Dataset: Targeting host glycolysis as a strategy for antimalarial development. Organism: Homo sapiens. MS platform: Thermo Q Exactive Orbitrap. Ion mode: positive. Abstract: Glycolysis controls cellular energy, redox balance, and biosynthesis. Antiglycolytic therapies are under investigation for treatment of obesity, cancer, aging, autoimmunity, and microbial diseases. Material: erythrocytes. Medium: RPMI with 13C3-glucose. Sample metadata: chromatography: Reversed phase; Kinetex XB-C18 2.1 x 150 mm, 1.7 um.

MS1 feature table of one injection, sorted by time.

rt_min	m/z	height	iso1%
0.86	85.040	6.3e4	-
0.87	111.040	1.2e5	-
0.87	87.005	5.9e4	-
0.91	117.074	5.1e4	-
0.92	116.002	8.1e4	-
0.92	79.028	7.4e4	-
0.93	183.113	6.2e4	-
0.95	111.520	1.2e5	-
0.95	182.093	5.5e4	-
0.96	122.547	2.2e5	-
0.96	140.070	1.3e5	-
0.96	140.962	6.6e4	-
0.96	72.938	6.0e4	-
0.99	198.209	1.9e5	-
1.02	144.957	1.5e5	-
1.02	227.066	1.4e5	-
1.03	268.948	2.3e5	-
1.03	144.033	2.2e5	-
1.03	200.040	2.1e5	-
1.03	204.051	2.0e5	-
1.03	286.026	2.0e5	-
1.03	158.012	2.0e5	-
1.03	190.989	2.0e5	-
1.03	255.939	1.9e5	-
1.03	147.014	1.9e5	-
1.03	175.045	1.9e5	-
1.03	101.532	1.9e5	-
1.03	293.971	1.8e5	-
1.03	108.558	1.8e5	-
1.03	277.025	1.7e5	-
1.03	249.926	1.7e5	-
1.03	287.959	1.7e5	-
1.03	120.981	1.7e5	-
1.03	156.975	1.6e5	-
1.03	221.931	1.6e5	-
1.03	125.012	1.5e5	-
1.03	147.025	1.5e5	-
1.03	193.082	1.5e5	-
1.03	195.061	1.4e5	-
1.03	272.116	1.4e5	-
1.03	91.028	1.4e5	-
1.04	96.535	2.2e5	-
1.04	89.546	2.2e5	-
1.04	132.051	2.0e5	-
1.04	171.043	1.9e5	-
1.04	234.961	1.8e5	-
1.04	288.955	1.8e5	-
1.04	214.005	1.7e5	-
1.04	103.051	1.7e5	-
1.04	160.028	1.6e5	-
1.04	234.181	1.5e5	-
1.04	92.542	1.4e5	-
1.04	186.634	1.4e5	-
1.04	155.030	1.3e5	-
1.04	78.082	1.2e5	-
1.05	309.974	2.3e5	-
1.05	85.029	2.3e5	-
1.05	157.170	2.0e5	-
1.05	172.181	1.7e5	-
1.06	257.977	1.8e5	-
1.06	204.220	1.7e5	-
1.06	82.535	1.5e5	-
1.06	89.108	1.1e5	-
1.07	123.595	2.3e5	-
1.07	223.054	2.0e5	-
1.07	291.976	1.9e5	-
1.07	270.957	1.5e5	-
1.07	173.078	1.5e5	-
1.07	217.105	1.5e5	-
1.07	161.128	1.4e5	-
1.08	386.925	2.3e5	-
1.08	470.886	2.1e5	-
1.08	486.860	1.7e5	-
1.08	178.059	1.7e5	-
1.08	336.908	1.6e5	-
1.08	350.885	1.4e5	-
1.08	554.848	1.4e5	-
1.08	185.115	1.3e5	-
1.08	213.146	1.3e5	-
1.08	418.873	1.2e5	-
1.08	177.996	1.1e5	-
1.10	238.903	2.4e5	-
1.10	408.919	2.0e5	-
1.10	560.868	1.7e5	-
1.10	138.032	1.7e5	-
1.10	358.903	1.5e5	-
1.10	594.813	1.4e5	-
1.10	188.052	1.4e5	-
1.10	111.040	1.2e5	-
1.10	187.073	1.2e5	-
1.10	426.890	1.1e5	-
1.10	165.088	9.2e4	-
1.11	644.829	2.3e5	-
1.11	728.790	2.2e5	-
1.11	828.726	2.0e5	-
1.11	390.851	1.9e5	-
1.11	404.828	1.9e5	-
1.11	474.813	1.8e5	-
1.11	526.826	1.7e5	-
1.11	812.752	1.7e5	-
1.11	610.787	1.6e5	-
1.11	185.042	1.6e5	-
1.11	542.800	1.4e5	-
1.11	135.003	1.4e5	-
1.11	678.775	1.3e5	-
1.11	183.074	1.0e5	-
1.12	692.751	2.2e5	-
1.12	760.739	2.0e5	-
1.12	329.010	2.0e5	-
1.12	362.926	2.0e5	-
1.12	336.843	1.9e5	-
1.12	734.811	1.8e5	-
1.12	298.187	1.7e5	-
1.12	255.063	1.6e5	-
1.12	624.764	1.6e5	-
1.12	309.203	1.6e5	-
1.12	351.099	1.5e5	-
1.12	430.914	1.4e5	-
1.12	106.027	1.3e5	-
1.12	79.990	1.2e5	-
1.12	886.759	9.4e4	-
1.13	171.053	2.1e5	-
1.13	360.957	2.0e5	-
1.13	582.862	1.9e5	-
1.13	483.076	1.8e5	-
1.13	199.048	1.2e5	-
1.13	752.784	1.1e5	-
1.14	430.817	1.9e5	-
1.14	176.936	1.8e5	-
1.14	684.796	1.7e5	-
1.14	582.766	1.7e5	-
1.14	532.847	1.6e5	-
1.14	210.882	1.6e5	-
1.14	836.746	1.5e5	-
1.14	756.725	1.4e5	-
1.14	496.932	1.0e5	-
1.15	387.005	1.8e5	-
1.26	437.253	1.9e5	-
1.26	230.567	1.9e5	-
1.29	159.092	2.0e5	-
1.29	530.115	1.7e5	-
1.29	531.123	1.7e5	-
1.30	261.110	1.5e5	-
1.31	186.016	1.6e5	-
1.33	147.984	1.9e5	-
1.33	160.031	1.9e5	-
1.33	286.103	1.8e5	-
1.33	228.538	1.8e5	-
1.34	320.598	1.8e5	-
1.34	371.039	1.8e5	-
1.34	431.072	1.4e5	-
1.35	191.066	2.3e5	-
1.36	139.012	2.1e5	-
1.36	428.099	1.3e5	-
1.37	176.975	2.2e5	-
1.37	215.958	2.1e5	-
1.37	129.490	1.9e5	-
1.37	134.956	1.8e5	-
1.38	168.962	2.2e5	-
1.38	123.044	2.2e5	-
1.38	65.002	2.0e5	-
1.38	264.954	1.5e5	-
1.39	192.962	2.1e5	-
1.39	242.061	2.0e5	-
1.41	218.957	2.0e5	-
1.41	176.989	1.9e5	-
1.43	273.950	1.7e5	-
1.44	152.952	2.1e5	-
1.44	236.973	1.5e5	-
1.44	301.141	1.3e5	-
1.44	247.005	1.2e5	-
1.45	167.954	1.9e5	-
1.46	257.978	1.8e5	-
1.46	265.953	1.5e5	-
1.46	173.079	1.4e5	-
1.56	180.946	2.3e5	-
1.57	221.973	1.1e5	-
1.58	173.079	1.1e5	-
1.59	139.021	2.1e5	-
1.60	144.081	8.4e4	-
1.61	145.050	1.0e5	-
1.61	223.118	9.0e4	-
1.62	222.112	2.1e5	-
1.62	213.959	7.2e4	-
1.62	163.039	7.0e4	-
1.63	157.030	2.2e5	-
1.63	348.044	7.3e4	-
1.64	362.010	2.2e5	-
1.64	76.022	1.8e5	-
1.64	207.174	6.8e4	-
1.66	142.032	2.0e5	-
1.66	133.101	9.6e4	-
1.66	165.938	6.8e4	-
1.67	69.071	2.3e5	-
1.67	245.059	2.3e5	-
1.67	451.034	2.0e5	-
1.67	173.523	1.9e5	-
1.67	168.077	1.8e5	-
1.67	68.352	1.2e5	-
1.67	361.002	1.1e5	-
1.67	324.412	1.0e5	-
1.67	311.996	9.6e4	-
1.67	349.073	9.5e4	-
1.68	149.020	9.2e4	-
1.68	191.978	8.3e4	-
1.68	655.154	7.5e4	-
1.70	168.962	6.4e4	-
1.71	144.102	2.1e5	-
1.71	350.117	2.1e5	-
1.71	146.118	1.2e5	-
1.71	162.058	1.2e5	-
1.71	211.962	7.6e4	-
1.71	204.123	7.2e4	-
1.71	209.154	5.7e4	-
1.72	134.956	8.7e4	-
1.72	121.069	7.6e4	-
1.73	192.159	6.9e4	-
1.73	261.110	6.8e4	-
1.74	77.071	1.9e5	-
1.74	185.964	1.4e5	-
1.74	71.061	5.3e4	-
1.76	470.143	2.3e5	-
1.76	108.000	1.5e5	-
1.76	156.042	1.4e5	-
1.76	181.944	8.6e4	-
1.76	261.088	8.1e4	-
1.77	117.006	8.1e4	-
1.77	167.070	6.2e4	-
1.78	375.224	1.3e5	-
1.78	140.069	8.8e4	-
1.78	169.086	6.3e4	-
1.78	156.077	4.6e4	-
1.79	117.066	1.9e5	-
1.80	264.968	7.3e4	-
1.80	151.076	6.8e4	-
1.80	163.965	5.0e4	-
1.81	85.066	1.7e5	-
1.81	209.964	1.4e5	-
1.82	174.112	5.3e4	-
1.83	292.102	1.1e5	-
1.83	159.007	1.1e5	-
1.83	97.029	9.9e4	-
1.84	349.054	1.6e5	-
1.85	85.049	1.6e5	-
1.85	275.095	1.4e5	-
1.85	147.076	1.1e5	-
1.86	99.532	1.4e5	-
1.86	234.097	1.1e5	-
1.86	188.115	9.1e4	-
1.87	110.020	2.1e5	-
1.87	104.108	9.8e4	-
1.87	191.164	5.6e4	-
1.88	314.084	2.0e5	-
1.88	176.972	1.8e5	-
1.88	160.097	1.4e5	-
1.88	78.993	1.3e5	-
1.88	219.174	1.1e5	-
1.88	192.138	1.1e5	-
1.88	175.108	8.1e4	-
1.88	143.118	5.3e4	-
1.88	115.039	4.4e4	-
1.88	140.046	4.2e4	-
1.88	156.065	3.9e4	-
1.89	303.058	2.0e5	-
1.89	173.078	1.9e5	-
1.89	344.091	1.7e5	-
1.89	215.125	1.6e5	-
1.89	117.006	1.4e5	-
1.89	238.071	1.3e5	-
1.89	236.975	1.0e5	-
1.89	203.223	1.0e5	-
1.89	75.058	8.5e4	-
1.89	171.113	6.9e4	-
1.89	164.071	6.5e4	-
1.89	161.060	6.0e4	-
1.89	118.968	5.6e4	-
1.89	163.050	5.2e4	-
1.89	148.097	4.6e4	-
1.90	85.066	2.3e5	-
1.90	237.959	1.5e5	-
1.90	287.162	1.1e5	-
1.90	215.139	6.8e4	-
1.90	163.965	5.8e4	-
1.90	126.066	5.7e4	-
1.91	171.993	2.3e5	-
1.91	256.081	1.2e5	-
1.91	242.158	1.2e5	-
1.91	73.029	1.1e5	-
1.91	142.061	1.0e5	-
1.91	111.969	9.8e4	-
1.91	154.967	5.9e4	-
1.91	133.065	5.6e4	-
1.91	156.138	5.0e4	-
1.91	71.061	4.9e4	-
1.91	134.060	4.7e4	-
1.93	122.060	2.0e5	-
1.93	132.115	1.1e5	-
1.93	189.066	9.7e4	-
1.93	118.050	6.1e4	-
1.93	134.979	5.2e4	-
1.93	155.143	4.9e4	-
1.94	131.086	4.3e4	-
1.95	255.232	5.3e4	-
1.95	377.262	4.0e4	-
1.97	89.508	2.0e5	-
1.97	111.092	9.2e4	-
1.97	156.077	6.2e4	-
1.98	213.959	5.2e4	-
1.98	152.951	3.7e4	-
1.99	185.128	6.6e4	-
1.99	329.005	4.5e4	-
2.00	322.106	1.6e5	-
2.00	189.074	4.3e4	-
2.01	99.532	1.6e5	-
2.01	185.092	9.1e4	-
2.01	126.972	8.8e4	-
2.01	167.954	4.7e4	-
2.01	519.138	3.9e4	-
2.02	117.066	1.6e5	-
2.02	154.086	1.1e5	-
2.02	185.117	9.4e4	-
2.02	236.975	8.0e4	-
2.02	126.092	5.1e4	-
2.02	133.975	4.0e4	-
2.03	163.940	1.2e5	-
2.03	108.081	9.2e4	-
2.03	124.076	9.2e4	-
2.03	152.032	8.1e4	-
2.03	161.012	7.7e4	-
2.03	129.055	6.9e4	-
2.04	200.972	1.9e5	-
2.04	340.046	1.3e5	-
2.04	76.999	1.2e5	-
2.04	155.974	1.2e5	-
2.04	109.076	8.7e4	-
2.04	189.066	5.7e4	-
2.04	172.133	5.7e4	-
2.04	158.118	5.6e4	-
2.04	261.088	4.7e4	-
2.05	285.100	1.1e5	-
2.05	261.110	1.1e5	-
2.05	145.069	7.7e4	-
2.05	183.081	7.4e4	-
2.05	151.062	3.6e4	-
2.07	116.002	4.5e4	-
2.08	112.018	1.1e5	-
2.08	116.962	1.1e5	-
2.08	121.069	9.2e4	-
2.08	229.974	7.1e4	-
2.08	242.158	6.9e4	-
2.08	392.287	4.3e4	-
2.09	144.982	1.7e5	-
2.09	82.066	1.5e5	-
2.09	137.071	8.9e4	-
2.09	140.996	8.6e4	-
2.09	201.008	7.6e4	-
2.09	140.046	7.2e4	-
2.09	164.071	6.9e4	-
2.09	209.190	5.9e4	-
2.10	199.988	2.0e5	-
2.10	122.020	1.2e5	-
2.10	118.006	8.2e4	-
2.10	284.961	3.8e4	-
2.11	100.511	2.2e5	-
2.11	143.959	1.9e5	-
2.11	135.945	1.7e5	-
2.11	144.957	1.7e5	-
2.11	116.967	1.5e5	-
2.11	162.968	1.3e5	-
2.11	91.028	1.3e5	-
2.11	149.117	9.1e4	-
2.11	163.965	8.9e4	-
2.11	118.943	8.9e4	-
2.11	124.087	7.1e4	-
2.11	116.090	7.0e4	-
2.11	109.522	6.7e4	-
2.11	122.097	6.6e4	-
2.11	157.086	6.4e4	-
2.12	110.020	1.9e5	-
2.12	139.963	8.2e4	-
2.12	241.216	6.8e4	-
2.12	108.081	6.2e4	-
2.16	217.957	1.7e5	-
2.16	186.981	1.6e5	-
2.16	115.039	8.7e4	-
2.17	161.970	2.1e5	-
2.17	140.951	1.2e5	-
2.17	141.983	1.2e5	-
2.17	142.061	9.2e4	-
2.17	126.066	8.1e4	-
2.17	189.127	7.1e4	-
2.17	236.975	6.9e4	-
2.18	121.966	1.0e5	-
2.18	150.014	9.3e4	-
2.18	152.128	8.3e4	-
2.19	169.977	1.8e5	-
2.19	187.134	1.1e5	-
2.19	245.078	6.0e4	-
2.19	161.060	5.9e4	-
2.20	146.961	2.0e5	-
